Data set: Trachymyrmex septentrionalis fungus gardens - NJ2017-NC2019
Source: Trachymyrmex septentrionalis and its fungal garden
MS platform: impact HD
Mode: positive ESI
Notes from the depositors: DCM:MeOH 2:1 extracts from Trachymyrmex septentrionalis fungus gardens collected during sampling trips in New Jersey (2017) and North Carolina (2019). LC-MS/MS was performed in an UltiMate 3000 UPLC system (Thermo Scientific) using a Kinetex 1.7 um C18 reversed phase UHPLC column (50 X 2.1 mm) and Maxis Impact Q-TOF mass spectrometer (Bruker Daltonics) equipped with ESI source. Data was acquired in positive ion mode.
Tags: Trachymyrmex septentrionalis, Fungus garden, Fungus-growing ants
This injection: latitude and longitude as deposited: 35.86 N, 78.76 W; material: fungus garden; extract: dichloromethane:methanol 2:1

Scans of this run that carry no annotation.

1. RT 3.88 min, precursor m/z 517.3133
idx	Ion m/z	norm. int.
1	469.2920	100
2	455.3107	57
3	187.1303	52
4	173.1125	39
5	185.1139	36
6	515.3307	34
7	470.2959	33
8	203.1247	26
9	119.0615	23
10	107.0582	22
11	199.1296	22
12	201.1094	22
13	515.2639	22
14	249.1339	21
15	217.1071	21
16	497.2845	20
17	161.1107	19
18	191.1239	19
19	159.0961	19
20	133.0766	17
21	456.3159	17
22	201.1476	17
23	157.0800	16
24	147.0936	16
25	145.0788	16
26	189.1439	16
27	501.3071	16
28	203.0884	16

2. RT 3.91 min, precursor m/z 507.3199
idx	Ion m/z	norm. int.
1	504.3304	100
2	505.3323	62
3	201.1454	54
4	505.2720	25
5	189.1441	22
6	173.1107	22
7	147.0937	19
8	161.1115	19
9	187.1293	18
10	133.0772	17
11	145.0788	17
12	175.1294	15
13	135.0923	12
14	203.1623	12
15	107.0563	12
16	255.1964	11
17	159.0970	11
18	109.0736	10
19	409.3351	10
20	391.3312	10
21	119.0595	9
22	251.1189	9
23	105.0438	8
24	157.0779	8
25	137.1088	8
26	173.0728	8
27	99.0531	8
28	121.0751	7

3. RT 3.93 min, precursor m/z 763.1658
idx	Ion m/z	norm. int.
1	477.1117	100
2	147.0219	40
3	478.1159	25
4	763.1700	11
5	169.0042	5
6	479.1197	4
7	148.0265	3

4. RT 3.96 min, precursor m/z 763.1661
idx	Ion m/z	norm. int.
1	477.1117	100
2	147.0214	47
3	478.1157	27
4	763.1666	16
5	148.0261	6
6	479.1186	6
7	313.0564	6
8	169.0059	5
9	331.0667	4
10	308.0168	3

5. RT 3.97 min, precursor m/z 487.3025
idx	Ion m/z	norm. int.
1	173.1131	100
2	159.0949	92
3	171.0955	90
4	133.0763	80
5	487.2987	68
6	201.1450	68
7	187.1295	64
8	485.2814	64
9	107.0575	61
10	183.0977	61
11	105.0423	59
12	175.1266	52
13	145.0780	48
14	119.0594	48
15	163.1302	48
16	185.1154	45
17	147.0939	45
18	121.0758	44
19	161.1115	44
20	95.0571	44
21	177.1069	43
22	451.3161	42
23	199.1293	41
24	451.2788	40
25	161.0748	40
26	423.2775	39
27	209.1113	38
28	469.3246	38

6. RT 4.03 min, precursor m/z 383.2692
idx	Ion m/z	norm. int.
1	383.2650	100
2	381.2489	85
3	321.2700	84
4	381.2112	53
5	147.0954	47
6	322.2674	30
7	119.0213	25
8	117.0444	24
9	125.0721	21
10	337.1891	21

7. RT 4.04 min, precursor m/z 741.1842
idx	Ion m/z	norm. int.
1	147.0213	100
2	287.0446	12
3	148.0243	11

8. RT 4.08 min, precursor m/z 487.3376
idx	Ion m/z	norm. int.
1	487.3367	100
2	187.1293	29
3	173.1135	28
4	189.1462	26
5	175.1276	23
6	205.1403	23
7	147.0942	22
8	145.0793	20
9	119.0579	18
10	485.2856	18
11	201.1464	18
12	185.1145	17
13	159.0957	16
14	161.1108	16
15	133.0769	15
16	441.3332	15
17	95.0563	13
18	233.1376	13
19	177.1437	13
20	235.1520	12
21	107.0579	12
22	163.1295	11
23	199.1292	11
24	123.0912	11
25	121.0766	11
26	135.0902	11
27	217.1423	11
28	109.0728	11

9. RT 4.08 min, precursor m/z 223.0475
idx	Ion m/z	norm. int.
1	208.9948	100
2	207.0148	55
3	190.9835	53
4	209.9954	10
5	208.0165	9
6	210.9892	9
7	73.0132	9
8	151.0012	8
9	196.9610	7
10	169.0134	7
11	114.9776	5

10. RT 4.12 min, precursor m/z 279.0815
idx	Ion m/z	norm. int.
1	201.0287	100
2	279.0804	83
3	219.0406	70
4	202.0322	11
5	173.0320	11
6	220.0454	7

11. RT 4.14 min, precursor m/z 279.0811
idx	Ion m/z	norm. int.
1	201.0291	100
2	279.0804	64
3	219.0412	62
4	202.0319	11
5	173.0290	10
6	220.0425	5
7	171.0150	4

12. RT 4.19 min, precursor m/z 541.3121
idx	Ion m/z	norm. int.
1	541.3127	100
2	539.2997	18
3	523.2984	10
4	497.3170	6
5	525.3314	5
6	109.0726	4
7	177.0702	4
8	538.3217	4
9	524.3134	4
10	184.0545	4
11	499.2988	4
12	81.0398	4
13	538.2711	4
14	145.0766	4
15	329.1614	4
16	135.0565	4
17	247.1536	4
18	481.2877	3
19	189.1448	3
20	159.0987	3
21	375.1727	3
22	247.1213	3
23	157.0801	3
24	281.1171	3
25	428.1882	3
26	147.0210	3
27	201.0715	3
28	245.1034	3

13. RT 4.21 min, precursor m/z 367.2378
idx	Ion m/z	norm. int.
1	367.2375	100
2	207.0818	20
3	365.1820	13
4	119.0611	4
5	175.1275	4
6	365.2255	4
7	169.0801	4
8	165.0323	4
9	133.0758	4
10	95.0594	4

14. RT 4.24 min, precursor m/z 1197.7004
idx	Ion m/z	norm. int.
1	455.3117	100
2	499.3024	62
3	437.2992	45
4	501.3185	44
5	453.2957	40
6	473.3221	34
7	456.3152	31
8	471.3071	25
9	435.2835	23
10	249.1347	23
11	483.3055	22
12	409.3031	21
13	203.1624	20
14	500.3047	20
15	517.3131	18
16	391.2921	17
17	481.2891	16
18	419.2899	16
19	474.3277	15
20	457.3240	14
21	502.3206	14
22	175.1281	14
23	191.1248	13
24	438.3040	13
25	454.2984	12
26	187.1300	12
27	191.1608	11
28	201.1456	10

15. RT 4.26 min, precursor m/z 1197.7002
idx	Ion m/z	norm. int.
1	455.3109	100
2	499.3016	53
3	437.3001	50
4	501.3175	35
5	453.2945	33
6	473.3228	31
7	456.3149	29
8	471.3072	22
9	435.2852	20
10	409.3064	19
11	249.1335	19
12	419.2883	19
13	517.3118	19
14	187.1290	19
15	483.3065	18
16	481.2928	17
17	203.1609	17
18	391.2936	16
19	438.3038	14
20	500.3055	13
21	201.1474	12
22	474.3269	12
23	502.3185	12
24	457.3223	11
25	175.1283	11
26	191.1238	11
27	439.3131	10
28	247.1563	10

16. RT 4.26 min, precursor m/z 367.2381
idx	Ion m/z	norm. int.
1	367.2381	100
2	365.1836	24
3	131.0622	10
4	207.0850	9
5	365.2189	8
6	195.0992	8
7	181.0668	6

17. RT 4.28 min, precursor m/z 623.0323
idx	Ion m/z	norm. int.
1	540.0046	100
2	623.0314	94
3	477.9864	40
4	558.0159	32
5	393.9635	26
6	475.9904	23
7	455.9828	21
8	415.9663	13
9	413.9717	13
10	331.9447	12
11	351.9514	10
12	541.0072	9
13	289.9325	8
14	457.9791	7
15	353.9477	6
16	478.9847	5
17	125.9664	5
18	329.9512	5
19	290.9175	5
20	373.9571	5
21	333.9409	4
22	395.9594	4
23	311.9380	4
24	287.9362	4
25	352.9370	4
26	245.9229	4
27	269.9237	4

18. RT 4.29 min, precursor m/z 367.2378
idx	Ion m/z	norm. int.
1	367.2368	100
2	365.2578	16
3	365.1800	11
4	365.2257	8
5	93.0407	8
6	195.0841	7
7	221.0984	7
8	193.0706	6
9	147.0936	6
10	231.0701	6
11	133.0751	5
12	173.0773	5
13	135.0558	5

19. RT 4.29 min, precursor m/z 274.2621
idx	Ion m/z	norm. int.
1	274.2617	100
2	256.2502	13
3	106.0582	12
4	88.0459	8
5	145.0795	7
6	102.0640	5
7	91.0262	5
8	243.1003	5
9	212.2198	5
10	173.0771	5
11	147.0947	5
12	121.0773	4
13	178.0575	4
14	147.0598	4
15	257.2519	4
16	221.0796	4

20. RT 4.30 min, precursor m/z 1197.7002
idx	Ion m/z	norm. int.
1	455.3110	100
2	453.2953	47
3	499.3032	40
4	437.3008	36
5	501.3160	33
6	473.3237	28
7	435.2863	26
8	456.3166	25
9	471.3066	21
10	409.3011	21
11	187.1297	17
12	419.2920	16
13	203.1618	16
14	517.3085	16
15	502.3199	15
16	391.2904	15
17	483.3049	14
18	454.2992	14
19	438.3017	14
20	177.1441	13
21	481.2931	13
22	249.1350	12
23	191.1597	12
24	469.2853	12
25	518.3170	11
26	247.1562	11
27	203.1268	10
28	474.3278	10

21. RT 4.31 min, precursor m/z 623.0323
idx	Ion m/z	norm. int.
1	623.0315	100
2	540.0042	91
3	477.9857	33
4	558.0146	32
5	393.9642	22
6	455.9829	21
7	475.9897	19
8	413.9706	14
9	415.9660	13
10	331.9449	11
11	541.0065	11
12	351.9524	8
13	457.9800	6
14	289.9315	6
15	125.9664	5
16	353.9481	5
17	395.9604	5
18	287.9356	4
19	333.9385	4
20	290.9169	4
21	269.9232	4
22	274.9191	4
23	478.9855	4

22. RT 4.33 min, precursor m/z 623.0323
idx	Ion m/z	norm. int.
1	623.0317	100
2	540.0045	99
3	477.9856	37
4	558.0157	29
5	393.9643	24
6	475.9900	19
7	455.9839	18
8	413.9718	15
9	415.9675	12
10	541.0045	11
11	331.9445	11
12	351.9522	8
13	457.9800	7
14	289.9315	7
15	269.9239	6
16	291.9267	5
17	478.9837	5
18	290.9167	5
19	287.9354	5
20	353.9481	5
21	373.9575	4
22	125.9662	4
23	329.9483	4
24	395.9615	4

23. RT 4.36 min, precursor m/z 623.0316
idx	Ion m/z	norm. int.
1	623.0320	100
2	540.0042	98
3	477.9855	33
4	558.0154	31
5	393.9635	21
6	475.9906	20
7	455.9829	18
8	413.9717	13
9	331.9444	12
10	415.9662	12
11	351.9521	11
12	541.0055	9
13	289.9315	6
14	457.9797	6
15	290.9166	6
16	329.9500	5
17	269.9244	4
18	287.9362	4
19	395.9597	4
20	333.9401	4
21	291.9275	4
22	373.9579	4

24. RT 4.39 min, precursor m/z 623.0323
idx	Ion m/z	norm. int.
1	623.0317	100
2	540.0040	99
3	477.9856	42
4	558.0147	36
5	393.9654	25
6	475.9894	24
7	455.9830	20
8	413.9700	16
9	415.9674	13
10	331.9447	11
11	351.9501	9
12	541.0053	9
13	289.9304	6
14	353.9471	6
15	457.9809	6
16	373.9583	6
17	329.9486	5
18	287.9366	4
19	291.9278	4
20	125.9669	4
21	395.9593	4
22	290.9165	4
23	333.9415	4

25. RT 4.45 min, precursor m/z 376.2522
idx	Ion m/z	norm. int.
1	376.2518	100
2	302.1757	33
3	292.1907	26
4	209.1114	23
5	293.1768	15
6	275.1638	13
7	218.1122	7
8	303.1802	5
9	208.1277	5
10	210.1139	3
11	294.1789	3
12	125.0457	3
13	219.0964	2
14	126.0304	2
15	358.2413	2
16	276.1699	1
17	274.1770	1
18	191.0997	1

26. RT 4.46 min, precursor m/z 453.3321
idx	Ion m/z	norm. int.
1	201.1463	100
2	189.1456	73
3	147.0222	69
4	219.1580	47
5	379.0260	42
6	133.0769	39
7	407.3225	37
8	159.0952	36
9	213.1463	35
10	161.1112	35
11	187.1282	33
12	119.0595	32
13	215.1637	31
14	145.0783	30
15	121.0754	29
16	147.0932	26
17	173.1125	26
18	107.0591	25
19	361.0156	23
20	109.0745	22
21	95.0561	21
22	135.0935	21
23	163.1267	21
24	119.0240	18
25	131.0612	17
26	105.0412	16
27	175.1272	16
28	203.1617	16

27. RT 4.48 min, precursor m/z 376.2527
idx	Ion m/z	norm. int.
1	376.2522	100
2	302.1759	28
3	292.1906	24
4	209.1117	19
5	293.1760	18
6	275.1639	12
7	218.1123	7
8	303.1785	5
9	208.1272	4
10	358.2409	4
11	126.0295	3
12	219.0993	3
13	294.1794	2
14	125.0453	2
15	210.0974	2
16	276.1640	2
17	191.0986	1
18	343.2159	1

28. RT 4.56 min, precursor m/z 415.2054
idx	Ion m/z	norm. int.
1	119.0594	100
2	209.1013	17
3	135.0570	13
4	107.0580	11
5	120.0632	11
6	181.0668	6
7	91.0251	4
8	133.0407	4
9	194.0748	4
10	178.0788	3

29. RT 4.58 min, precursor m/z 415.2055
idx	Ion m/z	norm. int.
1	119.0595	100
2	209.1005	20
3	135.0564	14
4	120.0628	14
5	107.0578	13
6	194.0761	6
7	91.0248	5
8	181.0663	5
9	178.0782	4

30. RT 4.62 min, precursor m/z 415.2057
idx	Ion m/z	norm. int.
1	119.0595	100
2	135.0564	16
3	209.1001	11
4	120.0638	11
5	117.0428	9
6	107.0577	9
7	91.0259	8
8	171.0964	6
9	175.0900	5
10	93.0411	5
11	194.0753	5
12	181.0692	5
13	121.0773	5
14	135.0960	4
15	203.0884	4
16	209.0605	4
17	163.0530	4
18	247.0657	4

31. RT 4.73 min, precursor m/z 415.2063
idx	Ion m/z	norm. int.
1	119.0598	100
2	135.0563	15
3	107.0589	12
4	120.0629	10
5	133.0410	6
6	91.0241	6

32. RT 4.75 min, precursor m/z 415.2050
idx	Ion m/z	norm. int.
1	119.0595	100
2	120.0631	13
3	135.0571	11
4	107.0583	10
5	91.0248	9
6	133.0405	7
7	117.0417	5

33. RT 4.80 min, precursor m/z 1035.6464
idx	Ion m/z	norm. int.
1	455.3126	100
2	499.3029	81
3	437.3003	57
4	501.3190	37
5	453.2941	34
6	473.3228	33
7	249.1347	32
8	500.3051	28
9	435.2845	27
10	456.3136	27
11	187.1287	26
12	391.2933	26
13	483.3084	22
14	409.3036	21
15	203.1626	20
16	471.3044	20
17	201.1468	18
18	438.3036	18
19	175.1288	17
20	517.3159	17
21	419.2876	17
22	481.2906	17
23	457.3237	16
24	191.1238	14
25	173.1128	14
26	454.2987	13
27	474.3270	12
28	245.1408	12

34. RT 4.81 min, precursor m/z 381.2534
idx	Ion m/z	norm. int.
1	381.2524	100
2	147.0531	11
3	379.2050	8
4	237.0932	6

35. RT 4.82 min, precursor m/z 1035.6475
idx	Ion m/z	norm. int.
1	455.3104	100
2	499.3029	72
3	437.3006	56
4	453.2954	41
5	473.3219	37
6	501.3171	34
7	456.3131	33
8	500.3070	32
9	249.1341	29
10	187.1298	28
11	483.3066	24
12	471.3073	22
13	391.2932	22
14	435.2834	21
15	419.2898	20
16	203.1628	19
17	409.3049	18
18	175.1287	18
19	517.3134	18
20	481.2877	16
21	247.1554	15
22	438.3047	15
23	203.1242	15
24	457.3223	14
25	177.1436	13
26	469.2929	13
27	163.1272	12
28	201.1468	12

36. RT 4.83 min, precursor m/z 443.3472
idx	Ion m/z	norm. int.
1	399.3202	100
2	443.3446	58
3	287.1896	56
4	175.0916	48
5	109.0744	48
6	135.0927	45
7	147.0934	42
8	157.0823	37
9	133.0762	35
10	285.1732	33
11	121.0753	31
12	269.1792	30
13	161.1105	28
14	161.0728	27
15	119.0596	26
16	159.0952	25
17	173.0769	25
18	381.3040	24
19	201.1471	23
20	149.1089	22
21	185.1125	22
22	425.3338	22
23	191.0895	22
24	145.0777	22
25	189.1455	22
26	219.1939	20
27	107.0595	20
28	171.0954	19

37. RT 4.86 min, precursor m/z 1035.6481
idx	Ion m/z	norm. int.
1	455.3108	100
2	499.3022	70
3	437.3007	52
4	517.3113	29
5	501.3194	29
6	438.3054	28
7	456.3136	27
8	203.1599	26
9	500.3019	25
10	435.2821	24
11	201.1459	23
12	419.2870	22
13	453.2943	21
14	185.1155	21
15	187.1277	18
16	473.3271	17
17	409.3062	17
18	184.0541	16
19	439.3148	16
20	454.3000	16
21	481.2886	15
22	391.2940	15
23	469.2877	14
24	175.1271	14
25	471.3049	14
26	247.1511	14
27	245.1391	12
28	249.1337	11

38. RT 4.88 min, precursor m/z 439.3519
idx	Ion m/z	norm. int.
1	203.1619	100
2	191.1608	62
3	189.1451	38
4	204.1655	26
5	437.1887	25
6	147.0942	22
7	119.0597	17
8	135.0933	16
9	121.0756	15
10	163.1275	13
11	133.0776	13
12	161.1113	13
13	249.1701	13
14	107.0577	11
15	205.1767	9
16	109.0738	9
17	149.1114	9
18	177.1451	9
19	95.0573	8
20	201.1450	8
21	192.1635	8
22	175.1293	7
23	439.3515	7
24	190.1479	6
25	217.1792	6
26	153.0685	6
27	105.0428	6
28	167.0862	6

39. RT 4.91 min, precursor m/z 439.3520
idx	Ion m/z	norm. int.
1	203.1622	100
2	191.1611	50
3	189.1449	43
4	437.1888	24
5	121.0752	18
6	147.0936	18
7	135.0927	17
8	204.1653	16
9	163.1272	15
10	133.0775	14
11	119.0597	13
12	205.1782	12
13	149.1088	11
14	249.1708	11
15	161.1108	11
16	109.0744	10
17	192.1643	9
18	201.1472	9
19	175.1281	9
20	107.0581	8
21	95.0557	8
22	167.0868	8
23	105.0428	7
24	159.0947	6
25	177.1449	6
26	137.1091	6
27	217.1773	6
28	231.1941	5

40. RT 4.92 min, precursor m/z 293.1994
idx	Ion m/z	norm. int.
1	293.1996	100
2	121.0385	12
3	151.0880	10
4	81.0400	9
5	105.0422	9
6	147.0945	8
7	133.0771	8
8	107.0598	8
9	249.1674	7
10	95.0559	7
11	93.0406	6
12	117.0449	5
13	147.0550	5
14	145.0769	5
15	123.0575	4
16	177.1070	4
17	163.0906	4
18	79.0224	4
19	91.0241	4

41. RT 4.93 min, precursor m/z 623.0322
idx	Ion m/z	norm. int.
1	623.0316	100
2	540.0049	87
3	477.9857	37
4	558.0157	32
5	475.9901	22
6	393.9643	21
7	455.9826	20
8	413.9718	16
9	415.9671	13
10	331.9440	10
11	351.9521	9
12	541.0066	8
13	457.9777	6
14	289.9299	6
15	269.9244	6
16	565.2112	5
17	125.9666	5
18	333.9407	5
19	291.9270	5
20	395.9599	4
21	373.9570	4
22	290.9160	4
23	478.9798	4
24	353.9467	4
25	274.9178	4
26	287.9353	4

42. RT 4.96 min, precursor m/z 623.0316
idx	Ion m/z	norm. int.
1	623.0316	100
2	540.0046	92
3	477.9848	34
4	558.0162	28
5	475.9901	23
6	393.9643	22
7	455.9833	19
8	413.9700	15
9	415.9675	14
10	331.9437	14
11	541.0067	11
12	565.2408	8
13	289.9325	8
14	457.9803	8
15	610.2430	7
16	351.9508	7
17	373.9577	5
18	287.9351	5
19	290.9158	5
20	353.9484	5
21	395.9586	5
22	291.9294	5
23	269.9232	4
24	329.9487	4

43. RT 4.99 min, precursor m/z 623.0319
idx	Ion m/z	norm. int.
1	623.0323	100
2	540.0043	97
3	477.9865	38
4	558.0158	33
5	475.9905	24
6	455.9843	23
7	393.9641	22
8	413.9708	17
9	415.9661	13
10	541.0091	13
11	331.9444	11
12	351.9514	9
13	289.9317	7
14	373.9578	6
15	269.9233	6
16	287.9353	5
17	329.9497	5
18	457.9798	5
19	565.2404	4
20	559.0192	4
21	353.9459	4
22	125.9661	4
23	610.2405	4
24	352.9363	4

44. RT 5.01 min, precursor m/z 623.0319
idx	Ion m/z	norm. int.
1	623.0325	100
2	540.0040	97
3	477.9858	35
4	558.0158	30
5	475.9904	22
6	393.9644	22
7	455.9827	18
8	413.9710	14
9	415.9667	13
10	331.9436	13
11	541.0049	9
12	351.9520	7
13	289.9318	6
14	269.9246	6
15	373.9555	5
16	457.9819	5
17	395.9608	4
18	290.9166	4
19	333.9399	4
20	353.9456	4
21	125.9656	4

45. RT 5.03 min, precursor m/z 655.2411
idx	Ion m/z	norm. int.
1	655.2435	100
2	568.2312	61
3	551.2278	24
4	637.2250	22
5	569.2321	22
6	570.2410	20
7	597.2736	19
8	595.2266	18
9	639.2428	18
10	533.2135	17
11	611.2466	16
12	579.2241	15
13	593.2405	13
14	596.2232	13
15	524.2402	12
16	553.2132	11
17	540.2346	11
18	523.2040	11
19	357.1976	10
20	653.2216	10
21	552.2291	9
22	319.2126	9
23	623.2496	9
24	539.2232	9
25	609.2555	9
26	653.4131	9
27	507.2358	8
28	565.2504	8

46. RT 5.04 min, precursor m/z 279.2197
idx	Ion m/z	norm. int.
1	95.0565	100
2	81.0392	88
3	67.0211	45
4	107.0582	27
5	93.0409	24
6	121.0754	19
7	149.1096	19
8	109.0740	18
9	133.0768	17
10	149.0731	16
11	82.0424	14
12	135.0928	14
13	79.0214	12
14	131.0595	11
15	105.0417	11
16	173.1134	11
17	123.0922	10
18	145.0775	8
19	147.0956	7
20	191.0684	7
21	159.0958	6
22	277.1995	6
23	97.0362	6
24	163.1289	5
25	209.1367	5
26	91.0283	5
27	96.0602	5
28	277.2415	5

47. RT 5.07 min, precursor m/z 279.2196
idx	Ion m/z	norm. int.
1	81.0383	100
2	95.0569	75
3	67.0207	37
4	109.0743	26
5	79.0227	25
6	93.0414	23
7	105.0426	23
8	107.0584	22
9	121.0748	21
10	131.0613	16
11	173.1114	13
12	123.0929	11
13	149.1104	11
14	159.0938	10
15	224.1122	10
16	82.0415	10
17	91.0244	9
18	135.0928	9
19	149.0733	7
20	137.1082	6
21	145.0778	6
22	147.0930	6
23	117.0430	6
24	163.1267	6
25	68.0255	6
26	69.0372	6
27	96.0597	6
28	133.0766	6

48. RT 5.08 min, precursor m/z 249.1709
idx	Ion m/z	norm. int.
1	193.1043	100
2	137.0350	31
3	249.1714	30
4	124.0614	25
5	194.1075	8
6	175.0915	8
7	133.0407	7
8	148.0632	6
9	177.0718	6
10	105.0416	5
11	201.1459	5

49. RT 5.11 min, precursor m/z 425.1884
idx	Ion m/z	norm. int.
1	216.0593	100
2	425.1875	46
3	217.0654	21
4	203.0506	11
5	201.0338	11
6	176.0239	10
7	189.0326	4
8	234.0688	4

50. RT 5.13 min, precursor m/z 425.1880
idx	Ion m/z	norm. int.
1	216.0594	100
2	425.1873	39
3	217.0640	20
4	201.0333	13
5	203.0506	11
6	176.0238	9
7	234.0709	5
8	231.0857	3
9	189.0335	3

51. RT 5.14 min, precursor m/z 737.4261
idx	Ion m/z	norm. int.
1	425.1884	100
2	426.1906	30
3	216.0598	12
4	427.1956	5
5	217.0659	4
